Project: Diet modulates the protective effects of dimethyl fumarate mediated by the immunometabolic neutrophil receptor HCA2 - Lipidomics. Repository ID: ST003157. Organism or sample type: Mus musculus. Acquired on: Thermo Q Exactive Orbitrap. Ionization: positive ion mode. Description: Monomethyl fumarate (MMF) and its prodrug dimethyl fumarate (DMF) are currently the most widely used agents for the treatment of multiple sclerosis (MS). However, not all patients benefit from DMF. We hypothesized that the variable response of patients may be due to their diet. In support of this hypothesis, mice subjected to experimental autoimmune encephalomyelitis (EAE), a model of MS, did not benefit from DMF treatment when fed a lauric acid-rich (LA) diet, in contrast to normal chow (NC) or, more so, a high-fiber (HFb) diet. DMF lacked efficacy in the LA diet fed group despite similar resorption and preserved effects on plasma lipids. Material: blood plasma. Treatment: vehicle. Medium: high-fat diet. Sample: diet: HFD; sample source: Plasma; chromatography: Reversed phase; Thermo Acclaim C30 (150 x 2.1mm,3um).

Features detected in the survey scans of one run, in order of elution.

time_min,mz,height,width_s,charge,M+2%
18.29,966.756,1.1e6,18,1,26
18.29,1202.336,4.8e5,8,1,-
18.29,885.636,3.0e5,14,1,-
18.31,919.679,8.3e5,10,1,-
18.31,955.678,2.8e5,14,1,32
18.35,939.704,2.6e6,12,1,20
18.35,674.641,2.1e6,9,1,13
18.35,914.724,9.1e5,12,1,-
18.35,623.503,3.6e5,14,-,-
18.38,934.748,2.4e6,12,1,27
18.38,652.659,2.2e6,9,1,12
18.38,846.729,1.2e6,9,1,22
18.38,1104.856,7.4e5,14,1,22
18.38,806.737,5.8e5,9,-,-
18.38,922.724,5.5e5,14,1,24
18.38,1469.261,5.5e5,7,1,62
18.38,1506.186,4.9e5,9,1,70
18.38,807.741,4.8e5,7,-,-
18.38,622.648,4.7e5,11,1,-
18.38,634.648,3.9e5,11,1,-
18.38,917.722,3.1e5,12,1,-
18.38,824.747,2.7e5,9,-,-
18.38,825.749,2.4e5,9,-,-
18.38,1131.876,2.1e5,36,-,-
18.38,430.913,1.9e5,140,-,-
18.38,936.658,1.9e5,16,1,-
18.40,1612.229,8.5e6,10,1,65
18.40,833.582,6.5e6,10,1,24
18.40,840.683,3.3e6,10,1,24
18.40,854.674,2.9e6,12,1,17
18.40,713.548,2.3e6,10,1,10
18.40,777.616,2.2e6,10,1,13
18.40,864.707,1.7e6,18,-,-
18.40,853.679,1.7e6,12,-,-
18.40,645.486,1.2e6,10,1,19
18.40,1607.274,1.1e6,7,1,62
18.40,671.502,1.0e6,10,1,-
18.40,603.440,9.5e5,10,1,-
18.40,659.502,9.0e5,10,1,-
18.40,739.565,7.7e5,10,1,-
